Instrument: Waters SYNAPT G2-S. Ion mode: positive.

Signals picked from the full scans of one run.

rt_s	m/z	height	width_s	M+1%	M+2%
116	237.123	5.8e4	4	-	-
116	251.139	3.1e4	4	14	3
116	319.126	2.2e4	5	-	-
116	219.113	2.2e4	5	-	-
116	192.102	2.1e4	5	13	-
116	191.118	2.1e4	6	-	-
116	134.097	1.5e4	5	-	-
116	261.123	1.1e4	6	-	-
118	350.101	8.1e4	4	12	-
118	497.133	6.0e4	4	-	-
118	453.143	4.3e4	4	-	-
118	275.069	3.7e4	4	-	-
118	422.101	3.1e4	4	-	-
118	519.115	2.2e4	4	-	-
118	189.033	2.1e4	4	-	-
118	475.125	1.5e4	4	-	-
119	162.055	2.3e4	3	11	-
119	197.118	1.5e4	4	-	-
119	285.123	1.0e4	5	-	-
120	226.144	1.1e5	3	-	-
120	428.189	4.4e4	3	17	-
120	234.149	3.2e4	3	13	-
120	180.139	1.7e4	3	-	-
120	444.161	1.7e4	3	-	-
120	109.102	1.4e4	3	-	-
121	131.050	9.3e3	3	-	-
123	172.097	5.4e4	5	9	-
123	297.144	2.7e4	5	15	-
123	255.134	1.2e4	5	-	-
123	251.139	1.1e4	4	-	-
124	146.060	3.8e4	3	-	-
125	257.081	1.9e5	4	12	-
125	433.112	9.2e4	4	19	-
125	295.078	1.9e4	3	-	-
125	215.118	1.0e4	3	-	-
126	301.212	3.0e4	3	-	-
126	182.118	1.1e4	6	-	-
126	225.110	9.7e3	4	-	-
127	180.102	3.2e4	3	-	-
127	208.097	1.3e4	3	-	-
128	182.129	2.4e4	5	-	-
131	431.097	1.0e5	4	-	-
131	255.065	7.3e4	4	13	-
132	297.145	4.0e4	5	14	-
132	319.127	1.5e4	3	-	-
132	239.140	1.1e4	6	-	-
132	316.212	9.8e3	7	-	-
133	216.123	2.2e4	6	13	-
133	238.105	1.1e4	7	-	-
138	130.066	2.2e5	4	-	-
138	182.129	1.0e5	4	8	-
138	233.092	5.2e4	4	-	-
140	257.081	4.0e5	3	12	-
140	433.113	2.9e4	5	24	-
140	455.095	2.6e4	3	20	-
140	163.039	1.2e4	3	-	-
140	123.044	1.1e4	4	-	-
140	471.068	9.6e3	3	-	-
144	226.144	5.1e4	3	13	-
144	180.138	1.0e4	3	-	-
146	447.092	5.2e5	4	19	3
146	271.060	3.1e5	4	12	-
147	477.103	5.0e4	4	20	-
147	344.207	1.5e4	4	-	-
148	503.118	2.5e4	7	-	-
148	255.065	1.0e4	5	16	-
149	316.212	2.7e4	3	-	-
150	234.149	1.5e4	4	-	-
152	273.076	2.9e5	4	13	2
152	449.108	1.3e5	4	18	3
152	230.139	3.8e4	3	13	-
152	252.121	1.4e4	3	14	-
152	212.129	1.1e4	3	15	-
152	471.090	1.0e4	4	-	-
153	316.212	3.9e4	4	16	2
156	270.080	1.2e4	12	14	5
156	226.144	9.8e3	4	17	-
157	190.123	9.9e3	12	14	-
158	206.081	9.8e3	3	-	-
160	239.139	4.9e4	4	12	2
160	134.097	2.8e4	4	9	-
160	305.111	1.4e4	4	-	-
160	197.129	1.3e4	5	12	-
161	271.060	2.4e5	5	12	-
161	447.092	1.0e4	5	23	-
163	191.118	2.1e4	4	-	-
164	252.159	1.8e4	5	-	-
164	289.116	1.6e4	3	-	-
166	230.079	2.3e4	4	11	-
166	105.070	1.9e4	4	-	-
166	133.065	1.5e4	4	-	-
166	453.133	1.5e4	3	-	-
166	208.097	1.2e4	4	-	-
168	220.064	3.5e4	5	9	5
168	267.137	2.2e4	6	17	-
168	145.991	9.4e3	6	8	-
169	175.149	2.8e4	4	12	-
170	170.118	1.1e4	4	15	-
172	309.145	4.0e4	3	15	3
172	177.164	2.9e4	6	14	-
172	411.199	2.3e4	6	19	-
173	491.118	1.2e4	4	22	-
174	271.060	7.5e4	4	13	-
174	447.092	1.1e4	4	22	-
176	273.076	9.9e4	4	12	-
177	146.061	1.7e4	5	-	-
177	118.066	1.5e4	5	-	-
180	186.113	1.6e4	5	-	-
181	240.121	9.8e3	5	-	-
182	416.265	1.9e4	5	22	-
184	436.160	5.8e4	4	19	3
184	243.102	4.3e4	4	15	-
184	441.116	2.5e4	4	20	-
184	383.113	1.3e4	4	21	-
185	131.050	2.5e5	4	8	-
185	103.055	1.3e5	4	7	-
185	228.063	3.1e4	4	11	-
185	654.176	2.1e4	4	34	-
185	449.103	1.7e4	4	21	-
185	206.081	1.3e4	4	11	-
185	118.066	1.2e4	4	-	-
187	273.076	1.2e4	4	21	-
188	297.145	1.2e5	4	13	-
188	255.134	1.5e4	4	-	-
188	192.102	1.5e4	4	12	-
188	319.127	1.3e4	4	-	-
190	243.102	9.2e4	4	13	-
190	383.113	6.6e4	4	19	3
190	436.160	6.4e4	4	20	4
190	441.116	3.1e4	5	20	-
190	308.104	2.4e4	4	-	-
190	419.134	1.9e4	4	20	4
190	123.045	1.8e4	5	7	-
190	309.110	1.0e4	5	-	-
190	457.087	1.0e4	5	18	8
190	107.050	9.7e3	5	7	-
191	372.238	1.9e4	5	20	-
193	238.144	1.7e4	5	-	-
193	278.137	1.5e4	5	16	-
193	156.066	1.3e4	5	7	-
196	287.055	1.3e4	5	12	-
201	239.139	3.1e4	4	13	-
201	134.097	1.5e4	4	8	-
208	201.115	1.3e4	4	14	-
209	216.139	6.6e4	5	12	-
209	150.092	2.4e4	5	10	-
210	255.066	7.5e4	17	14	2
212	245.096	6.3e4	5	9	4
212	335.022	1.2e4	16	14	5
213	519.113	1.9e4	5	24	-
214	175.149	1.5e4	6	14	-
214	409.183	1.3e4	4	19	3
222	281.150	1.3e4	4	-	-
224	270.170	1.5e5	4	13	-
224	252.160	1.0e5	4	-	-
224	292.152	3.9e4	4	13	2
224	177.128	2.7e4	4	12	-
224	135.117	9.6e3	4	12	-
225	299.055	9.3e3	6	18	-
226	234.149	3.0e4	6	15	-
241	397.184	2.5e4	5	18	3
241	195.138	2.0e4	6	-	-
265	299.055	1.1e4	5	16	-
268	255.065	1.4e5	5	13	-
271	257.081	1.3e4	5	15	-
282	445.113	3.7e4	5	21	4
282	269.081	1.7e4	5	17	-
289	374.254	1.8e4	6	20	3
315	285.076	1.3e4	5	-	-
320	251.162	6.9e4	4	11	-
327	489.103	4.4e4	3	-	-
327	313.071	2.1e4	4	-	-
328	298.201	2.6e4	4	-	-
330	705.381	5.1e4	6	44	9
330	374.254	3.6e4	6	18	-
343	271.060	4.3e4	10	15	2
343	244.154	1.5e4	4	15	-
345	285.076	1.7e4	4	-	-
346	398.253	2.0e4	3	-	-
346	351.017	1.4e4	9	-	-
346	344.153	9.3e3	4	19	-
349	1056.185	3.4e4	3	-	-
349	1188.080	3.4e4	3	-	-
349	1188.145	3.3e4	3	-	-
349	1188.268	3.3e4	3	-	-
349	1056.295	3.0e4	3	-	-
349	1188.205	3.0e4	4	-	-
349	1056.238	2.9e4	4	-	-
349	1056.348	2.8e4	3	-	-
349	1056.127	2.8e4	3	-	-
349	1188.017	2.7e4	3	-	-
349	1188.329	2.4e4	3	-	-
349	1056.406	2.4e4	4	-	-
349	1118.550	2.0e4	5	-	-
349	1187.955	2.0e4	3	-	-
349	1188.394	1.9e4	4	-	-
349	1056.518	1.7e4	4	-	-
349	1172.391	1.3e4	10	-	-
350	1166.204	1.4e5	4	-	-
350	1036.794	1.3e5	5	-	-
350	1166.267	1.3e5	4	-	-
350	1097.840	1.3e5	6	6	11
350	1166.331	1.3e5	4	-	-
350	1036.738	1.2e5	4	-	-
350	1097.605	1.2e5	5	-	-
350	1036.682	1.1e5	5	-	-
350	1166.393	1.1e5	5	-	-
350	1166.142	1.1e5	5	-	-
350	1166.080	9.7e4	4	-	-
350	1036.626	9.4e4	5	96	-
350	982.226	8.8e4	5	-	-
350	982.332	8.1e4	5	-	-
350	982.278	7.9e4	5	-	-
350	982.173	7.7e4	5	-	-
350	1166.017	7.4e4	4	101	-
350	1037.017	7.1e4	5	-	-
350	982.384	7.0e4	5	-	-
350	1036.571	6.3e4	5	175	-
350	982.437	6.1e4	5	-	-
350	1037.073	5.9e4	5	-	-
350	1166.580	5.7e4	4	-	-
350	982.120	5.5e4	5	-	-
350	1036.516	5.1e4	4	274	-
350	982.067	4.8e4	5	-	-
350	982.489	4.7e4	5	-	-
350	1165.954	4.7e4	4	206	-
350	1037.128	4.5e4	5	-	-
350	933.216	4.2e4	5	-	-
350	933.165	4.1e4	5	-	-
350	933.314	4.0e4	5	-	-
350	1166.643	3.9e4	5	-	-
350	1098.135	3.7e4	4	-	-
350	982.543	3.7e4	5	-	-
350	933.264	3.6e4	5	-	-
350	1097.369	3.6e4	5	-	-
350	933.114	3.5e4	5	-	-
350	1036.460	3.4e4	4	21	-
350	933.366	3.3e4	5	-	-
350	933.064	3.1e4	5	-	-
350	933.415	3.1e4	5	-	-
350	982.014	3.1e4	5	-	-
350	1165.892	3.1e4	5	-	-
350	982.593	2.5e4	5	-	-
350	981.960	2.1e4	5	-	-
350	1100.132	2.0e4	8	-	-
350	932.965	1.7e4	5	102	-
350	1168.517	1.6e4	8	-	-
350	1099.957	1.6e4	8	-	-
350	1165.829	1.6e4	9	-	-
350	1038.902	1.5e4	5	-	-
350	1099.899	1.5e4	8	-	-
350	933.517	1.1e4	6	-	-
350	1168.453	1.1e4	9	-	-
350	1168.392	1.1e4	9	-	-
350	1035.685	1.1e4	9	-	-
350	982.751	1.1e4	17	-	-
350	1121.076	1.0e4	9	-	-
350	1172.577	9.8e3	10	-	-
351	1038.793	1.6e4	6	141	-
351	1099.781	1.4e4	9	-	-
351	1038.850	1.4e4	6	202	-
351	984.435	1.2e4	9	-	-
351	1038.626	1.2e4	8	188	-
351	1099.662	1.1e4	9	-	-
351	1192.207	1.1e4	7	-	-
351	1038.681	1.0e4	9	173	-
351	1121.843	1.0e4	7	-	-
351	1121.959	1.0e4	7	-	-
351	1097.244	9.8e3	4	-	-
351	1059.908	9.6e3	8	-	-
351	1059.627	9.6e3	7	-	-
352	1101.369	9.9e4	8	-	-
352	1101.487	9.9e4	8	-	-
352	1170.265	9.8e4	14	-	-
352	1040.294	9.5e4	8	-	-
352	1040.238	9.4e4	8	-	-
352	1170.205	8.9e4	8	6	7
352	1101.311	8.8e4	8	-	-
352	1170.142	8.5e4	8	-	-
352	1170.079	7.6e4	8	-	-
352	1101.252	6.9e4	8	-	-
352	985.541	6.7e4	8	-	-
352	1170.016	6.7e4	8	-	-
352	985.594	6.6e4	8	-	-
352	1101.192	6.1e4	8	-	-
352	985.699	6.1e4	9	-	-
352	985.647	5.9e4	8	-	-
352	985.489	5.7e4	8	-	-
352	985.435	5.3e4	7	-	-
352	1169.953	4.4e4	8	-	-
352	1101.133	4.1e4	8	39	-
352	936.365	4.0e4	8	-	-
352	1040.016	3.9e4	8	242	-
352	936.415	3.8e4	8	-	-
352	985.383	3.7e4	8	-	-
352	985.331	3.4e4	7	-	-
352	936.314	3.4e4	8	-	-
352	1169.891	3.3e4	8	-	-
352	1101.074	3.3e4	8	-	-
352	1168.952	2.8e4	10	-	-
352	1100.191	2.3e4	9	-	-
352	1100.014	1.9e4	6	-	-
352	1039.071	1.8e4	9	-	-
352	935.414	1.8e4	7	71	-
352	984.486	1.6e4	9	-	-
352	891.729	1.6e4	6	-	-
352	936.113	1.5e4	8	167	-
352	891.824	1.5e4	7	-	-
352	1168.764	1.5e4	8	-	-
352	891.871	1.3e4	9	-	-
352	984.384	1.3e4	5	-	-
352	891.919	1.3e4	8	-	-
352	935.362	1.2e4	8	-	-
352	891.204	1.1e4	7	-	-
352	1059.795	1.0e4	8	-	-
352	935.310	9.9e3	7	-	-
353	1100.427	1.1e5	13	89	-
353	1100.544	9.5e4	8	105	-
353	1169.389	8.0e4	9	108	-
353	1039.403	7.8e4	8	-	-
353	1039.459	7.8e4	9	-	-
353	1169.327	7.6e4	11	110	-
353	1169.265	7.6e4	9	-	-
353	1169.202	7.5e4	8	-	-
353	1100.720	7.3e4	9	-	-
353	1039.348	6.5e4	8	-	-
353	1169.078	6.4e4	14	-	-
353	1169.140	6.3e4	9	-	-
353	1039.681	5.7e4	8	147	-
353	1100.368	5.6e4	10	-	-
353	984.856	5.0e4	8	95	-
353	984.960	5.0e4	7	78	-
353	984.908	4.8e4	8	82	-
353	1039.236	4.5e4	9	174	-
353	984.699	4.1e4	8	-	-
353	1100.309	4.0e4	9	-	-
353	985.014	3.8e4	8	-	-
353	1169.014	3.8e4	10	-	-
353	1039.792	3.8e4	9	161	-
353	936.465	3.7e4	8	-	-
353	984.645	3.6e4	8	-	-
353	1100.250	3.5e4	9	-	-
353	1101.016	3.1e4	10	101	-
353	936.514	3.1e4	9	-	-
353	985.066	2.9e4	8	78	-
353	1169.704	2.8e4	15	-	-
353	935.712	2.8e4	8	114	-
353	984.593	2.7e4	9	-	-
353	1169.766	2.6e4	9	-	-
353	935.663	2.6e4	9	77	-
353	935.762	2.4e4	10	146	-
353	935.513	2.2e4	8	-	-
353	985.224	1.8e4	7	68	-
353	891.109	1.2e4	7	68	-
353	892.014	1.2e4	8	-	-
353	891.012	1.1e4	7	-	-
353	1099.483	1.0e4	8	-	-
353	891.156	9.3e3	7	-	-
354	1100.603	9.4e4	9	96	-
354	1101.723	8.5e4	13	-	-
354	1040.516	8.4e4	9	-	-
354	1100.661	8.4e4	9	103	-
354	1100.485	8.0e4	9	-	-
354	1040.572	6.8e4	10	-	-
354	1100.779	6.5e4	9	104	-
354	985.805	5.7e4	9	-	-
354	984.803	5.7e4	8	-	-
354	985.752	5.5e4	9	-	-
354	1170.643	5.4e4	14	-	-
354	1100.838	4.8e4	9	-	-
354	984.750	4.8e4	8	-	-
354	1039.293	4.7e4	9	152	-
354	1039.736	4.5e4	7	112	-
354	1100.896	4.4e4	8	-	-
354	1169.641	3.6e4	11	-	-
354	1100.956	3.5e4	8	-	-
354	985.119	2.9e4	8	-	-
354	935.563	2.8e4	8	-	-
354	985.172	2.2e4	8	60	-
354	935.463	1.9e4	9	-	-
354	891.060	1.1e4	9	90	-
355	1170.517	7.1e4	12	-	-
355	1101.840	5.9e4	8	-	-
355	1040.626	5.7e4	14	-	-
355	1101.957	4.6e4	9	-	-
355	1102.075	3.9e4	14	-	-
355	1170.769	3.8e4	11	-	-
355	936.564	3.0e4	11	-	-
355	1170.830	2.8e4	7	-	-
355	1040.849	2.4e4	7	-	-
355	1040.906	1.6e4	10	-	-
355	935.862	1.4e4	8	-	-
355	1040.960	1.4e4	7	-	-
355	1170.954	1.3e4	7	-	-
355	1102.193	1.2e4	7	-	-
357	1098.191	2.1e4	11	-	-
357	936.763	1.7e4	8	-	-
357	1037.404	1.1e4	9	-	-
357	1098.368	1.0e4	10	-	-
360	1170.451	1.2e5	16	-	-
